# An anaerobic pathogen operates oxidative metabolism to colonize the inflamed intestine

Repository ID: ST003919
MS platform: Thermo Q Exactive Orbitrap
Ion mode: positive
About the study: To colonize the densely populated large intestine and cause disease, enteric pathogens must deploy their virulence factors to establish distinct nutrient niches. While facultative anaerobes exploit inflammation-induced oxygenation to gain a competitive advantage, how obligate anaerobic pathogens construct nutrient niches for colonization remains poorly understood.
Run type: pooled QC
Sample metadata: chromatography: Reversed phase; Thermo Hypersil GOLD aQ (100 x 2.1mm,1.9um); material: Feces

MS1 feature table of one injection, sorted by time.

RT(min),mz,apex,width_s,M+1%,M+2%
6.00,513.249,3.4e5,9,58,-
6.02,295.165,1.7e6,6,-,-
6.02,215.082,1.6e6,6,11,-
6.02,345.213,5.5e5,9,13,-
6.02,386.171,5.4e5,6,-,-
6.02,518.301,3.4e5,6,-,-
6.02,384.186,3.4e5,6,-,-
6.05,360.213,1.0e6,6,-,-
6.05,396.140,8.0e5,9,20,-
6.05,382.245,4.1e5,6,-,-
6.05,433.229,3.4e5,6,-,-
6.05,330.166,3.3e5,5,-,-
6.07,217.097,1.6e6,6,-,-
6.10,383.181,1.0e6,6,-,-
6.10,455.214,5.7e5,5,-,-
6.10,307.092,3.3e5,6,-,-
6.10,344.182,3.1e5,20,15,-
6.13,238.071,4.2e5,6,-,-
6.13,392.182,3.7e5,6,-,-
6.15,347.124,3.8e5,6,-,-
6.15,410.156,3.3e5,6,-,-
6.18,344.228,8.5e5,6,-,-
6.18,349.151,8.0e5,6,-,-
6.18,483.245,7.6e5,6,25,-
6.18,345.213,5.7e5,6,-,-
6.18,172.097,3.8e5,6,-,-
6.18,256.191,3.7e5,5,-,-
6.18,517.302,3.3e5,8,-,-
6.20,556.298,7.6e5,31,-,-
6.20,252.123,7.6e5,5,-,-
6.20,346.197,6.9e5,6,-,-
6.20,427.706,4.9e5,6,-,-
6.20,300.155,3.3e5,6,-,-
6.23,433.134,2.2e6,4,-,-
6.23,263.103,8.4e5,6,13,-
6.23,381.184,4.4e5,6,-,-
6.23,458.265,4.0e5,4,-,-
6.25,572.311,7.3e5,6,-,-
6.25,288.192,6.6e5,4,-,-
6.25,318.202,6.0e5,4,-,-
6.25,261.145,4.6e5,6,-,-
6.28,265.155,2.7e6,6,-,-
6.28,393.152,1.5e6,5,-,-
6.28,401.737,7.5e5,5,-,-
6.28,455.213,3.8e5,8,-,-
6.30,359.229,1.7e6,6,-,-
6.30,444.282,4.3e5,6,-,-
6.30,303.134,3.9e5,5,-,-
6.33,289.139,1.2e6,5,-,-
6.33,474.260,1.1e6,6,-,-
6.33,83.061,5.9e5,31,-,-
6.33,403.255,3.6e5,5,-,-
6.35,118.086,1.8e6,32,-,-
6.35,671.360,1.2e6,6,73,-
6.35,373.245,9.4e5,6,-,-
6.35,377.146,6.2e5,6,-,-
6.35,106.086,4.1e5,8,-,-
6.38,245.186,2.5e6,6,-,-
6.38,320.124,1.0e6,6,15,-
6.38,510.255,9.9e5,6,-,-
6.38,263.103,5.2e5,8,-,-
6.38,433.197,4.9e5,6,37,-
6.38,346.197,4.1e5,5,-,-
6.38,306.118,3.7e5,6,-,-
6.41,660.226,5.0e5,5,-,-
6.41,265.144,4.6e5,8,-,-
6.41,123.044,3.2e5,8,-,-
6.43,231.113,9.4e5,6,-,-
6.43,344.145,4.8e5,8,-,-
6.48,227.128,2.6e6,6,-,-
6.48,493.281,1.2e6,5,-,-
6.48,244.154,8.8e5,6,-,-
6.48,324.111,8.5e5,6,-,-
6.48,302.207,7.4e5,5,-,-
6.48,263.139,4.5e5,48,-,-
6.48,209.117,3.9e5,6,-,-
6.48,329.716,3.7e5,8,24,-
6.51,288.192,1.0e6,14,-,-
6.51,345.213,6.5e5,9,-,-
6.54,506.309,2.1e6,5,-,-
6.54,360.213,1.4e6,6,14,-
6.54,318.202,1.2e6,6,-,-
6.54,332.218,8.8e5,9,-,-
6.54,474.251,6.9e5,5,19,-
6.54,346.197,6.4e5,5,20,-
6.54,451.253,6.3e5,5,59,-
6.54,358.208,6.1e5,5,-,-
6.54,401.203,4.4e5,14,17,-
6.54,509.276,3.1e5,5,-,-
6.56,363.729,9.6e5,6,-,-
6.56,359.229,5.8e5,5,-,-
6.56,496.738,5.3e5,8,43,-
6.56,372.218,3.2e5,6,43,-
6.58,328.223,6.0e5,6,19,-
6.58,243.134,4.5e5,6,-,-
6.61,211.133,7.0e5,6,-,-
6.61,193.122,4.9e5,8,-,-
6.64,565.155,1.2e6,5,-,-
6.64,378.707,1.1e6,8,45,-
6.64,537.301,7.6e5,6,-,-
6.64,177.055,5.5e5,5,-,-
6.64,106.086,4.6e5,27,-,-
6.66,118.086,1.9e6,18,-,-
6.66,511.586,1.3e6,4,-,-
6.66,339.155,1.3e6,4,-,-
6.66,252.159,6.6e5,4,-,-
6.66,784.363,6.5e5,4,-,-
6.66,389.239,4.0e5,7,-,-
6.66,234.149,3.6e5,9,-,-
6.69,302.207,2.2e6,4,-,-
6.69,672.859,7.4e5,6,-,-
6.71,430.266,4.4e5,5,-,-
6.73,387.156,2.7e6,5,19,-
6.73,229.097,2.1e6,5,-,-
6.73,269.090,2.1e6,5,9,-
6.73,235.111,1.8e6,5,-,-
6.73,440.251,3.2e5,7,-,-
6.75,246.102,2.7e6,6,-,-
6.75,80.050,3.3e5,253,-,-
6.78,388.253,7.2e5,6,-,-
6.78,225.112,7.1e5,6,-,-
6.78,243.123,4.9e5,4,-,-
6.78,207.102,3.7e5,6,-,-
6.80,234.149,1.4e6,6,-,-
6.80,632.277,4.5e5,6,-,-
6.80,252.160,4.4e5,6,-,-
6.83,346.197,1.1e6,6,16,-
6.83,239.139,7.4e5,4,12,-
6.83,302.114,5.3e5,4,-,-
6.83,337.176,3.6e5,4,-,-
6.85,557.302,3.4e5,7,-,-
6.88,193.123,9.7e5,6,-,-
6.88,211.133,9.0e5,6,-,-
6.88,218.102,6.9e5,6,-,-
6.88,229.144,4.5e5,4,-,-
6.88,435.235,4.4e5,9,-,-
6.90,85.085,8.4e5,27,-,-
6.90,326.171,4.9e5,6,-,-
6.90,417.234,3.2e5,9,-,-
6.93,315.166,2.5e6,6,-,-
6.93,282.170,1.6e6,6,-,-
6.93,305.136,1.3e6,6,-,-
6.93,328.223,1.3e6,6,13,-
6.93,247.133,8.4e5,4,-,-
6.93,679.867,5.6e5,6,74,-
6.93,304.166,5.5e5,6,-,-
6.93,171.138,4.4e5,6,-,-
6.93,332.218,3.4e5,4,-,-
6.95,118.086,1.8e6,7,-,-
6.95,587.137,1.0e6,6,-,-
6.95,279.134,5.2e5,4,-,-
6.95,297.145,3.2e5,7,-,-
6.97,98.512,5.0e5,40,-,-
6.97,664.862,3.5e5,6,63,-
7.00,321.148,1.2e6,6,-,-
7.00,246.170,6.2e5,5,-,-
7.00,211.133,5.5e5,5,-,-
7.00,359.182,3.9e5,12,-,-
7.02,289.118,5.9e5,4,-,-
7.02,189.149,4.5e5,6,-,-
7.02,407.200,4.0e5,12,26,-
7.02,359.206,3.4e5,6,-,-
7.05,346.197,1.2e6,6,-,-
7.05,360.213,7.0e5,6,-,-
7.05,147.044,5.4e5,4,-,-
7.05,324.155,4.6e5,6,-,-
7.05,375.130,4.2e5,6,-,-
7.05,576.281,4.1e5,4,-,-
7.05,653.348,3.6e5,4,-,-
7.10,243.134,3.2e5,6,-,-
7.12,444.282,8.1e5,6,-,-
7.12,685.376,8.0e5,8,72,-
7.12,378.130,7.2e5,4,-,-
7.12,446.256,3.5e5,4,26,-
7.12,252.087,3.5e5,6,-,-
7.17,193.122,2.0e6,6,-,-
7.17,538.286,1.8e6,6,-,-
7.17,246.170,1.7e6,6,-,-
7.17,209.154,9.3e5,8,-,-
7.17,574.941,5.4e5,9,75,-
7.17,133.101,4.7e5,5,-,-
7.17,378.166,3.6e5,9,15,-
7.20,495.772,2.0e6,4,-,-
7.20,207.138,1.3e6,6,-,-
7.20,248.114,1.3e6,4,-,-
7.20,360.213,7.0e5,6,-,-
7.20,83.061,6.9e5,57,-,-
7.22,435.258,2.4e6,4,-,-
7.22,174.055,1.9e6,6,-,-
7.22,147.063,8.7e5,6,-,-
7.22,394.743,7.8e5,9,29,-
7.22,460.276,6.3e5,6,-,-
7.22,207.065,4.6e5,6,-,-
7.22,98.512,4.5e5,9,-,-
7.22,329.134,3.3e5,6,-,-
7.22,263.498,3.1e5,9,-,-
7.24,330.239,1.2e6,7,18,-
7.24,403.255,6.6e5,6,-,-
7.27,279.170,1.7e6,6,18,-
7.27,692.383,5.8e5,6,-,-
7.27,519.260,3.7e5,4,-,-
7.29,587.137,1.1e6,6,33,-
7.29,432.280,8.3e5,6,-,-
7.32,417.118,1.7e6,6,-,-
7.32,209.092,3.5e5,6,-,-
7.34,248.092,5.0e5,7,-,-
7.34,705.360,4.3e5,4,-,-
7.37,460.277,1.4e6,5,58,-
7.37,276.158,5.8e5,5,-,-
7.37,98.512,4.3e5,22,-,-
7.37,606.276,3.8e5,5,-,-
7.37,423.224,3.3e5,5,-,-
7.37,453.234,3.2e5,6,-,-
7.39,209.117,2.5e6,12,10,-
7.39,118.086,1.9e6,12,-,-
7.39,382.150,1.1e6,6,-,-
7.39,458.265,7.6e5,7,25,-
7.39,171.138,6.2e5,6,-,-
7.42,440.821,7.8e5,6,-,-
7.42,550.775,7.4e5,6,40,-
7.42,497.134,7.1e5,6,-,-
7.42,440.621,5.8e5,6,-,-
7.42,106.086,4.6e5,47,-,-
7.44,241.107,1.3e6,6,-,-
7.44,258.134,7.9e5,6,-,-
7.44,297.145,6.8e5,6,-,-
7.44,320.723,6.5e5,6,-,-
7.44,263.089,6.5e5,6,-,-
7.44,550.524,5.9e5,6,59,-
7.44,360.155,4.8e5,7,-,-
7.44,117.070,4.7e5,6,-,-
7.44,733.696,4.7e5,6,142,-
7.44,441.022,4.6e5,7,-,-
7.44,223.097,4.2e5,6,-,-
7.44,195.102,4.0e5,9,-,-
7.46,247.144,2.2e6,12,32,-
7.46,338.171,1.1e6,7,-,-
7.46,461.108,1.0e6,6,-,-
7.46,323.124,5.6e5,4,-,-
7.46,429.271,5.2e5,7,-,-
7.46,385.160,3.8e5,6,-,-
7.46,416.228,3.3e5,4,-,-
7.49,249.110,1.4e6,6,8,-
7.49,207.065,8.8e5,6,-,-
7.49,597.145,8.5e5,6,-,-
7.49,244.154,8.3e5,6,-,-
7.49,614.172,6.9e5,6,-,-
7.49,232.154,5.9e5,6,-,-
7.49,475.224,5.3e5,6,-,-
7.49,191.107,4.8e5,6,-,-
7.49,566.158,4.4e5,6,-,-
7.49,389.580,3.3e5,6,65,-
7.49,583.866,3.3e5,6,53,-
7.51,170.118,5.7e5,4,-,-
7.51,188.128,4.5e5,10,-,-
7.54,417.235,2.3e6,4,12,-
7.54,567.135,5.1e5,9,-,-
7.54,584.161,4.7e5,4,-,-
7.56,359.229,5.4e5,6,-,-
7.56,177.055,3.6e5,12,-,-
7.59,118.086,1.8e6,15,-,-
7.59,599.286,4.4e5,4,-,-
7.59,336.192,4.4e5,6,-,-
7.59,184.097,4.1e5,6,-,-
7.59,546.272,3.9e5,7,45,-
7.61,183.092,6.2e5,6,-,-
7.61,415.186,4.3e5,6,-,-
7.61,394.197,4.1e5,7,-,-
7.64,258.206,1.5e6,4,-,-
7.66,330.239,8.9e5,6,-,-
7.66,702.331,8.5e5,5,-,-
7.66,401.274,5.4e5,9,-,-
7.66,302.208,4.4e5,5,-,-
7.69,454.234,5.3e5,6,28,-
7.69,98.512,4.0e5,11,-,-
7.71,470.270,7.8e5,6,-,-
7.74,118.086,1.9e6,20,-,-
7.74,85.085,8.1e5,58,-,-
7.74,464.252,7.1e5,5,31,-
7.74,698.806,4.1e5,6,83,-
7.74,707.318,3.7e5,8,80,-
7.76,221.639,2.4e6,5,-,-
7.76,565.155,1.5e6,11,28,8
7.76,476.307,8.4e5,6,-,-
7.76,537.124,5.7e5,9,-,-
7.76,177.055,4.7e5,9,-,-
7.76,81.521,4.3e5,169,-,-
7.76,113.964,4.1e5,249,-,-
7.76,195.138,4.1e5,5,-,-
7.76,135.117,4.0e5,5,-,-
7.76,87.081,3.9e5,161,-,-
7.76,80.050,3.9e5,78,-,-
7.76,335.160,3.7e5,6,-,-
7.76,374.228,3.2e5,9,-,-
7.79,354.208,8.5e5,5,-,-
7.81,516.942,5.5e5,6,81,-
7.81,258.207,5.4e5,5,-,-
7.84,252.087,1.4e6,5,-,-
7.84,272.113,1.1e6,6,-,-
7.84,356.205,1.0e6,5,-,-
7.84,225.112,4.7e5,5,-,-
7.84,394.198,3.8e5,11,-,-
7.84,535.145,3.2e5,11,27,-
7.87,577.234,1.8e6,5,-,-
7.87,234.149,6.2e5,6,-,-
7.87,484.247,3.9e5,5,-,-
7.89,98.512,3.9e5,6,-,-
7.89,510.329,3.3e5,6,34,-
7.92,413.174,1.2e6,6,-,-
7.94,359.229,7.0e5,8,-,-
7.94,211.133,6.4e5,6,-,-
7.97,559.309,7.8e5,9,-,-
7.97,425.276,4.4e5,8,-,-
7.99,440.254,6.6e5,5,-,-
7.99,207.138,6.4e5,6,-,-
7.99,106.086,4.5e5,45,-,-
8.02,459.179,2.7e6,6,-,-
8.02,297.145,2.6e6,5,-,-
8.02,316.223,1.2e6,6,-,-
8.02,319.126,1.1e6,5,-,-
8.02,500.275,4.2e5,6,-,-
8.05,667.364,7.6e5,6,-,-
8.05,472.281,7.1e5,5,-,-
8.05,332.218,6.7e5,9,-,-
8.05,535.145,4.5e5,8,-,-
8.07,182.129,4.4e5,6,-,-
8.07,502.323,3.2e5,4,-,-
8.10,211.133,5.9e5,6,-,-
8.10,227.091,3.6e5,6,-,-
8.12,302.207,2.1e6,5,16,-
8.12,279.170,2.0e6,5,15,-
8.12,586.320,1.0e6,4,24,-
8.12,90.526,4.5e5,16,-,-
8.14,581.313,2.0e6,5,62,-
8.14,373.245,5.5e5,7,-,-
8.14,514.291,3.4e5,5,-,-
8.14,600.292,3.3e5,8,27,-
8.15,442.270,8.5e5,7,29,14
8.15,541.339,4.5e5,5,-,-
8.18,423.198,7.8e5,7,22,-
8.18,520.333,4.3e5,5,-,-
8.21,266.138,4.6e5,6,-,-
8.21,518.282,3.3e5,6,-,-
8.23,118.086,1.8e6,14,-,-
8.23,365.171,6.5e5,6,-,-
8.23,344.254,3.8e5,5,-,-
8.23,360.213,3.4e5,8,-,-
8.26,226.144,1.4e6,6,-,-
8.26,346.234,3.7e5,8,-,-
8.26,316.223,3.7e5,8,-,-
8.28,416.250,1.2e6,6,39,-
8.28,222.076,1.1e6,6,-,-
8.28,316.692,4.0e5,8,41,-
8.28,195.065,3.4e5,11,-,-
8.31,374.228,6.9e5,6,-,-
8.31,417.235,4.6e5,6,-,-
8.33,162.055,7.3e5,6,-,-
8.33,359.229,6.2e5,6,-,-
8.33,720.897,3.6e5,6,-,-
8.36,697.816,8.0e5,8,78,-
8.36,303.155,4.7e5,5,-,-
8.36,342.239,4.6e5,9,-,-
8.36,208.097,4.2e5,6,-,-
8.36,333.123,3.9e5,6,-,-
8.38,332.218,1.9e6,9,-,-
8.38,147.044,9.6e5,8,-,-
8.38,292.202,9.0e5,6,-,-
8.38,706.329,8.5e5,8,78,-
8.38,83.061,8.0e5,28,-,-
8.38,491.261,6.9e5,5,44,-
8.38,360.213,6.1e5,6,14,-
8.38,90.526,4.7e5,15,-,-
8.38,87.081,4.3e5,20,-,-
8.41,271.060,2.0e6,4,-,-
8.41,491.737,7.4e5,4,-,-
8.41,374.245,6.2e5,4,-,-
8.41,217.107,4.0e5,6,-,-
8.43,118.086,2.0e6,12,-,-
8.43,444.751,9.2e5,4,-,-
8.43,911.444,9.2e5,4,-,-
8.43,323.160,8.2e5,6,-,-
8.46,81.521,3.6e5,103,-,-
8.48,439.186,8.2e5,6,24,-
8.48,318.181,7.0e5,6,-,-
8.48,373.244,6.6e5,6,-,-
8.48,344.254,5.7e5,4,-,-
8.51,423.189,2.5e6,6,22,-
8.51,235.108,2.4e6,6,-,-
8.51,118.086,2.0e6,17,-,-
8.51,441.182,1.9e6,6,-,-
8.51,316.223,8.3e5,6,-,-
8.51,446.265,7.9e5,6,-,-
8.51,443.178,7.3e5,6,-,-
8.51,98.512,4.2e5,102,-,-
8.51,565.155,3.6e5,6,-,-
8.53,465.270,3.7e5,9,-,-
8.56,443.286,3.6e5,8,-,-
8.56,109.101,3.3e5,6,-,-
8.58,291.098,2.5e6,6,15,-
8.61,380.218,8.0e5,5,-,-
